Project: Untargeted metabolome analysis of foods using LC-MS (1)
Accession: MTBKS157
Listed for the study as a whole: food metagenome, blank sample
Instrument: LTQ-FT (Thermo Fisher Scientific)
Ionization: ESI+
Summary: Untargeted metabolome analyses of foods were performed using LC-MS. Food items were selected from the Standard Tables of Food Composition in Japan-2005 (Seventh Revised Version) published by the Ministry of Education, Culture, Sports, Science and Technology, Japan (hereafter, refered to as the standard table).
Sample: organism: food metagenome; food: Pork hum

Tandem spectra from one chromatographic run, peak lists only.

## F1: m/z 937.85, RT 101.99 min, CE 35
<mzs>625.53 642.91 864.04 417.07 391.07 665.99 373.23 429.49 909.74 685.57 919.12 431.27 375.38 820.70 865.95 788.61 411.58 814.18 272.95 497.40 792.96 793.95 899.68</mzs>
<intensities>1000 191 106 58 52 46 45 40 33 27 25 24 21 19 18 17 12 11 11 10 10 10 10</intensities>

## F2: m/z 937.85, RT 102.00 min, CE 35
<mzs>626.62 625.55 643.15 417.19 667.25 864.16 644.20 523.70 373.16 431.37 665.66 374.21 865.05 685.87 803.78 392.00 623.54 666.36 816.73 458.01 390.96 880.44 435.67 371.67 823.47 838.70 765.03 415.38</mzs>
<intensities>1000 506 356 148 136 115 103 98 94 86 82 81 37 31 30 30 27 26 24 23 23 23 22 21 18 15 14 14</intensities>

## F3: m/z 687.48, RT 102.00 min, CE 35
<mzs>335.24 669.61 391.43 577.52 375.49 575.54 587.67 668.72 547.35 317.34 573.45 628.82 574.63 319.18 615.43 670.75 389.42 559.85 372.94 561.45 618.59 653.63 631.45 663.62 237.21 651.72 595.73 552.24</mzs>
<intensities>1000 994 803 586 434 399 329 188 184 168 147 145 122 121 117 116 113 110 105 102 82 67 66 62 59 59 56 55</intensities>

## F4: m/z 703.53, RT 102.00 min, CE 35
<mzs>685.65 603.59 367.32 423.42 575.47 573.55 335.20 443.57 577.46 675.64 533.45 560.27 547.46 349.08 407.53 561.48 617.76 353.32 391.39 502.39 531.62 409.40 425.30 563.26 369.37 351.27 591.14 613.87</mzs>
<intensities>1000 827 805 552 484 428 357 234 213 204 187 175 164 160 148 145 133 128 126 121 110 108 105 102 102 100 98 96</intensities>

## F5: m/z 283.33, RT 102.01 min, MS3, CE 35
<mzs>125.18 153.39 97.03 82.83 108.77 112.76 80.88 120.68 177.04 100.86 90.98 92.87 122.89</mzs>
<intensities>1000 524 301 203 122 107 93 80 66 49 48 43 38</intensities>

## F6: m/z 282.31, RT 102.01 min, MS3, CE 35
<mzs>93.04 94.95</mzs>
<intensities>1000 582</intensities>

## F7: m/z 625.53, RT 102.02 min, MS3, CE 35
<mzs>373.21 390.91 413.53 414.53 371.07 285.87</mzs>
<intensities>1000 270 140 36 24 12</intensities>

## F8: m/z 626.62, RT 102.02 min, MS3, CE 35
<mzs>373.21 374.18 518.81</mzs>
<intensities>1000 646 126</intensities>

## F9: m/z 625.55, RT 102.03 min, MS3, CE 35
<mzs>373.22 511.02 565.34</mzs>
<intensities>1000 317 77</intensities>

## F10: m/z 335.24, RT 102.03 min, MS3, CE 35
<mzs>173.76 291.20</mzs>
<intensities>1000 938</intensities>

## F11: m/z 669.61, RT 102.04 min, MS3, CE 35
<mzs>651.40 613.17 533.34 557.52 410.16 569.62 611.41 366.97 561.34</mzs>
<intensities>1000 988 919 578 561 318 242 214 191</intensities>

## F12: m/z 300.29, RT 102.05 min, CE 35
<mzs>283.33 282.49 238.96</mzs>
<intensities>1000 117 14</intensities>

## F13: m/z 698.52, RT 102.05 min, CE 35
<mzs>630.58 680.69 679.57 663.43 645.36 531.62 631.63 530.55 613.71 545.47 612.62 441.34 648.75 563.59 627.49 681.58 491.43 311.39 294.50 422.05 580.99 423.56 583.38 565.61 591.71 517.67 261.17 290.04</mzs>
<intensities>1000 966 712 635 574 534 507 488 421 359 307 278 261 253 234 215 194 159 142 138 134 129 125 118 116 115 110 108</intensities>

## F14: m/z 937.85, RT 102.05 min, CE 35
<mzs>625.52 626.59 643.11 642.42 373.13 644.05 864.94 863.97 666.35 417.11 429.35 667.34 895.08 685.91 645.15 686.76 374.36 431.36 665.34 418.31 680.11 920.75 647.06</mzs>
<intensities>1000 721 140 101 97 97 94 59 57 46 29 28 26 25 22 20 20 18 15 14 12 11 11</intensities>

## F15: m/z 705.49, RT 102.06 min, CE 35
<mzs>409.38 353.35 410.43 689.61 549.54 688.65 377.28 321.35 651.57 336.24 672.52 640.02 566.32 354.44 607.74 477.47 690.72 669.16 594.63 351.34 335.40 671.84 582.66 355.37 608.69 225.10 580.93 339.66</mzs>
<intensities>1000 949 565 406 345 323 313 257 205 167 160 159 152 151 142 136 133 129 128 115 109 105 97 93 79 78 74 74</intensities>

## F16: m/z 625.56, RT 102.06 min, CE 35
<mzs>551.64 607.59 369.25 569.13 311.23 373.32 351.39 589.23 590.34 391.20 507.61 515.66 433.39 439.24 553.60 511.40 271.22 567.48 291.15 565.26 540.81 283.25 253.37 403.90 309.32 327.11 273.09 295.37</mzs>
<intensities>1000 583 512 496 340 183 169 146 123 106 81 77 76 74 71 68 65 64 63 60 47 46 46 46 45 42 39 38</intensities>

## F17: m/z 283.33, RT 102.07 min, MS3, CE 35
<mzs>186.22 148.92 95.03 205.78 122.90 93.10 101.09 109.19 107.03 120.87 110.40 124.90</mzs>
<intensities>1000 632 603 569 566 381 259 239 201 170 107 65</intensities>

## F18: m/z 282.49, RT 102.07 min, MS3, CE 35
<mzs>264.08 94.98 237.19 151.40 93.06 111.11 108.97 97.08 107.17</mzs>
<intensities>1000 289 282 281 258 241 234 157 85</intensities>

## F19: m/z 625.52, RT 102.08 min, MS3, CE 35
<mzs>373.34 390.96 609.70 389.29 371.24 388.58</mzs>
<intensities>1000 239 105 101 79 56</intensities>

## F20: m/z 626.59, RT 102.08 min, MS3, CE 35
<mzs>373.30 374.17 391.12</mzs>
<intensities>1000 573 179</intensities>

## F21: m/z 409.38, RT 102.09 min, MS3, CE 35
<mzs>353.34 354.29</mzs>
<intensities>1000 214</intensities>

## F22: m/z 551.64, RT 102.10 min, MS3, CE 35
<mzs>299.37 307.75 297.42 535.37 485.32 294.65 379.42 221.26 216.96</mzs>
<intensities>1000 841 374 359 340 326 271 250 237</intensities>

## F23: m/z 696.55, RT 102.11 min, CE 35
<mzs>629.47 611.64 647.39 489.19 678.05 529.62 351.15 471.06 643.50 527.65 665.36 646.28 366.26 641.01 341.57 592.99 678.84 660.38 491.25 503.49 628.22 537.25 515.61 434.83 652.36 471.84 347.16 661.55</mzs>
<intensities>1000 356 206 155 146 108 85 79 77 69 68 55 52 49 48 47 47 44 43 42 41 41 39 39 36 34 33 32</intensities>

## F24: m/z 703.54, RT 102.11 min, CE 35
<mzs>685.48 367.30 351.28 423.32 603.57 629.62 591.64 576.53 561.73 391.34 686.64 647.58 684.52 283.16 577.45 368.06 407.50 645.98 589.49 335.42 409.42 650.16 503.46 617.44 560.58 533.37 572.31 349.32</mzs>
<intensities>1000 671 500 433 427 335 297 274 266 248 230 204 196 194 188 187 184 183 170 154 153 148 130 128 124 107 106 104</intensities>

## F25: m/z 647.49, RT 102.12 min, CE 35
<mzs>629.55 611.39 533.67 531.50 353.37 311.22 351.43 437.12 575.27 536.46 545.70 529.56 236.88 561.75 448.71 577.40 573.53 513.51 438.47 562.44 572.21 511.22 277.48 335.39 557.95 527.47 506.38 601.63</mzs>
<intensities>1000 145 86 53 47 34 29 26 23 22 22 22 21 21 21 19 19 18 18 18 17 17 16 16 16 16 16 15</intensities>

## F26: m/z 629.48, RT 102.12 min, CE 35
<mzs>611.56 277.33 555.50 610.56 515.47 537.40 593.74 279.28 519.68 529.56 333.33 531.58 517.43 353.30 351.47 501.45 545.58 335.37 375.40 383.38 241.27 437.56 489.50 433.33 475.50 497.83 580.40 265.17</mzs>
<intensities>1000 120 112 78 65 55 53 42 40 31 29 28 28 26 25 23 22 20 19 19 19 17 16 16 16 16 15 15</intensities>

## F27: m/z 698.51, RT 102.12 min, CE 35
<mzs>612.61 631.65 630.59 645.52 648.26 627.40 680.73 531.61 490.73 613.65 679.79 594.73 530.50 663.64 339.64 563.49 681.67 489.45 441.59 649.62 512.32 423.38 527.41 585.36 523.04 644.71 523.74 281.19</mzs>
<intensities>1000 953 706 704 593 577 459 436 360 345 337 302 250 246 245 241 222 218 190 184 169 165 164 159 132 111 111 110</intensities>

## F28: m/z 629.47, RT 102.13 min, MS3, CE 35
<mzs>611.48 593.68 279.24 266.16 471.81 515.76 413.70 527.55 231.15 276.33 229.33 299.16</mzs>
<intensities>1000 195 103 92 68 59 53 43 34 27 19 14</intensities>

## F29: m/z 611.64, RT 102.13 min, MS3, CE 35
<mzs>593.55 301.06 395.26 425.77 495.36 575.68 555.64 385.43 519.70 352.00 537.75 479.34 447.41 501.52 277.50 303.40 399.62 367.62 311.40 325.47 377.60 439.09 405.11 541.51 485.17</mzs>
<intensities>1000 884 577 514 402 388 378 341 243 237 219 211 197 186 158 144 95 95 94 94 91 81 49 41 37</intensities>

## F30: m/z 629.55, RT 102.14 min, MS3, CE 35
<mzs>611.52 555.68 593.35 295.13 259.12 519.78 265.07 537.29 553.64 557.52 543.38 493.54 517.11 417.64 437.43 369.46 409.50 389.12 277.30 341.47 531.63 453.36 347.28 267.27 349.18 381.41 403.35 395.40</mzs>
<intensities>1000 350 324 289 281 217 197 164 155 130 130 121 102 96 93 93 90 84 77 77 70 68 66 64 57 56 49 47</intensities>

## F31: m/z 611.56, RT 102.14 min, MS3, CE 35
<mzs>519.57 555.44 593.49 537.66 389.38 425.44 515.45 501.70 423.25 453.41 575.50 259.23 381.24 456.30 437.45 355.76 393.73 319.27 431.56 499.54 371.77 419.47 495.44 285.42 369.01 335.38 455.38 201.18</mzs>
<intensities>1000 580 552 524 289 198 173 144 132 121 112 95 93 93 86 85 84 81 79 76 74 69 68 65 64 62 60 59</intensities>

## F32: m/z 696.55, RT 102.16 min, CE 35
<mzs>629.56 611.55 647.37 529.61 489.46 678.53 628.65 665.34 661.66 471.51 353.24 679.75 515.59 279.28 511.32 653.92 668.48 593.69 517.65 383.28 291.29 625.57 564.53 575.68 259.53 501.63 583.39 527.49</mzs>
<intensities>1000 715 243 232 188 185 122 75 73 55 46 43 39 36 36 35 34 33 33 32 32 28 28 28 27 27 26 26</intensities>

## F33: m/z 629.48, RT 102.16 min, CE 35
<mzs>611.53 515.49 473.54 537.49 593.57 555.67 501.46 457.47 543.66 277.37 279.23 519.49 435.37 335.37 385.38 425.45 529.56 575.50 337.48 333.31 383.36 509.67 259.16 351.41 261.32 570.32 557.43 491.44</mzs>
<intensities>1000 64 63 55 50 48 39 32 31 29 28 27 26 25 25 24 24 23 23 22 22 21 20 20 20 20 19 18</intensities>

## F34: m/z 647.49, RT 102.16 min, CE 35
<mzs>629.66 629.05 611.54 367.27 241.19 647.86 351.24 353.37 441.35 526.52 301.19 387.12 544.71 598.07 375.09 537.87 517.22 330.44 343.51 293.18 531.50 569.35 405.40 489.12 385.50 333.22 255.25 515.97</mzs>
<intensities>1000 299 229 62 50 43 43 33 29 27 26 26 24 24 21 21 19 19 18 17 16 16 15 13 12 11 11 11</intensities>

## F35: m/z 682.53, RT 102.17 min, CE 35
<mzs>665.44 597.48 389.37 333.50 255.14 585.67 553.32 413.63 627.73 387.07 565.40 598.55 351.39 559.56 430.54 605.58 562.37 353.49 541.76 410.59 584.61 427.48 315.19 546.52 583.49 447.79 595.19 592.28</mzs>
<intensities>1000 720 697 660 551 298 200 194 173 161 142 141 131 123 121 119 116 116 109 99 88 87 84 81 80 78 77 72</intensities>

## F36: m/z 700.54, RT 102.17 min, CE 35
<mzs>683.53 682.67 665.57 559.63 349.28 681.72 632.39 477.51 351.25 388.39 631.38 428.03 615.47 547.48 507.97 647.11 663.97 669.12 651.48 671.62 571.55 664.71 406.03 389.47 638.54 387.33 373.23 628.92</mzs>
<intensities>1000 870 833 749 626 601 567 469 463 430 415 392 357 354 351 327 321 312 294 292 292 285 282 270 254 247 242 236</intensities>

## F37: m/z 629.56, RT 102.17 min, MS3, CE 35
<mzs>611.52 279.48 399.75 369.56 287.44 463.43 555.60 363.33 403.55 277.51 421.48 483.91 519.66 531.07 585.71 473.59 537.54 515.62 375.24 385.76 431.27 351.27 439.71 329.37 593.83 383.34 303.39 301.30</mzs>
<intensities>1000 193 153 144 134 102 102 101 94 81 54 48 46 45 42 40 38 34 30 25 22 20 20 19 16 16 15 15</intensities>

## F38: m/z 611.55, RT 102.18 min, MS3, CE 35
<mzs>593.59 537.65 501.75 555.32 379.69 417.62 519.51 557.54 423.25 317.66 439.97 455.39 173.42 369.60</mzs>
<intensities>1000 541 494 401 359 342 323 275 236 159 148 147 123 121</intensities>

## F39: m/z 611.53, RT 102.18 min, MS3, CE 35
<mzs>555.49 593.62 519.53 537.55 443.44 575.55 483.61 439.35 421.45 489.66 281.22 381.59 447.45 457.80 325.69 237.45 499.60 269.17 355.62 393.47 277.37 417.44 411.22 403.72 375.48 283.22 565.62 201.20</mzs>
<intensities>1000 767 433 321 312 289 280 264 259 254 208 179 140 105 90 85 83 78 75 74 73 69 69 68 68 66 66 63</intensities>

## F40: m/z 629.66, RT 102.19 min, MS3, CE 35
<mzs>611.62 443.97 555.71 593.68 381.53 263.48 573.98 439.54 349.10 601.49 585.21 583.92 425.79 164.98 499.45 441.46 291.26 276.90 363.24 275.19 457.42 537.18</mzs>
<intensities>1000 172 162 143 140 132 109 101 94 80 70 67 66 64 63 53 46 45 40 34 29 29</intensities>

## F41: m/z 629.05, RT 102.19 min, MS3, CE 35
<mzs>611.57 431.45 573.81 557.60 537.54 353.08 515.54 423.63 373.22 319.21 467.28 559.61 387.32 278.11 347.36 443.56 369.20 555.60 593.63 198.20 335.67 279.16 375.50 309.38 365.48</mzs>
<intensities>1000 371 314 280 265 211 209 200 165 139 129 119 99 91 85 83 80 59 55 35 31 30 26 24 23</intensities>

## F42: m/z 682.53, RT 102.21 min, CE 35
<mzs>597.43 663.68 430.54 595.56 664.68 572.25 571.54 553.69 629.79 665.82 333.26 536.89 431.44 330.23 547.43 351.33 615.41 646.86 373.64 504.64 492.58 569.45 398.48 255.01 581.78 636.40 628.92 389.24</mzs>
<intensities>1000 368 289 284 271 236 202 198 196 189 161 151 149 149 145 127 118 118 111 111 110 104 99 97 97 95 89 83</intensities>

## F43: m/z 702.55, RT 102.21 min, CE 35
<mzs>603.58 649.55 423.33 367.40 575.70 353.39 549.51 577.56 654.89 671.23 567.18 653.19 655.73 407.31 406.35 667.31 559.40 675.29 684.74 509.39 685.56 531.44 631.76 588.67 332.49 561.76 214.96 317.37</mzs>
<intensities>1000 945 602 553 540 516 490 479 360 352 343 329 308 300 299 282 249 246 246 241 238 238 231 222 219 218 214 210</intensities>

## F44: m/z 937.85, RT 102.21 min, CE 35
<mzs>625.56 626.53 417.19 643.18 865.06 418.17 643.93 430.82 667.45 431.53 433.22 436.21 685.62 390.98 373.60 374.42 448.88 617.59 432.41 657.87 645.86 666.03 858.73 856.00 580.76 371.31 666.70 458.10</mzs>
<intensities>1000 957 226 209 184 102 101 61 57 48 45 42 40 38 33 30 30 30 28 25 25 24 23 21 21 20 19 18</intensities>

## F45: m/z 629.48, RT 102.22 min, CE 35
<mzs>611.48 593.53 537.49 529.52 555.59 519.63 457.43 401.43 513.41 335.32 499.28 517.62 501.72 367.44 277.35 351.60 441.59 531.43 515.37 383.51 241.20 221.27 491.56 357.53 599.65 375.26 333.16 437.25</mzs>
<intensities>1000 86 63 58 53 52 33 30 29 25 24 23 22 20 19 19 19 18 18 18 17 15 15 14 14 14 13 13</intensities>

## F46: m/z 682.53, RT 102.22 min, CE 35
<mzs>597.54 647.46 333.37 665.69 389.33 430.51 585.39 595.68 375.31 630.32 317.36 665.06 255.08 569.09 586.64 369.37 431.28 534.32 557.66 615.77 499.35 309.66 545.44 261.35 411.45 511.37 299.37 625.69</mzs>
<intensities>1000 820 785 702 694 438 426 338 282 260 257 236 200 192 172 155 155 126 119 115 113 112 109 107 106 106 95 93</intensities>

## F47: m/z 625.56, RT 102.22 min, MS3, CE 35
<mzs>434.43 391.03 556.70 373.24</mzs>
<intensities>1000 744 504 202</intensities>

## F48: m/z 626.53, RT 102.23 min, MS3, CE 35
<mzs>373.14 391.05 374.07 556.99 391.93 414.18 374.68</mzs>
<intensities>1000 395 300 228 128 51 24</intensities>

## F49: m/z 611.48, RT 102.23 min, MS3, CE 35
<mzs>555.54 537.60 593.51 519.51 501.45 575.69 511.79 541.31 429.23 497.51 449.39 367.28 457.48 439.56 513.83 425.53 350.55 499.67 567.75 394.26 527.45 469.70 385.55 547.98 263.34 557.92 453.51 419.49</mzs>
<intensities>1000 868 854 585 482 343 292 232 196 196 157 155 153 149 145 144 143 127 125 101 98 94 92 84 80 80 75 75</intensities>

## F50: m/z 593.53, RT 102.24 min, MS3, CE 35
<mzs>575.78 491.50 443.05 451.67 441.63 557.73 255.10 537.55 530.69 519.77</mzs>
<intensities>1000 637 470 451 408 349 230 219 111 76</intensities>

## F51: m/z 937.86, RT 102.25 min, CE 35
<mzs>625.60 431.12 863.89 642.99 417.40 919.78 669.52 373.31 607.28 389.82 749.47 892.66 665.74 920.39 607.90 685.82 590.12 319.45 272.56 434.99 327.26 387.79 429.58 667.82 501.23</mzs>
<intensities>1000 278 268 242 234 165 107 96 90 76 56 52 50 50 44 44 42 39 26 24 22 16 15 12 10</intensities>
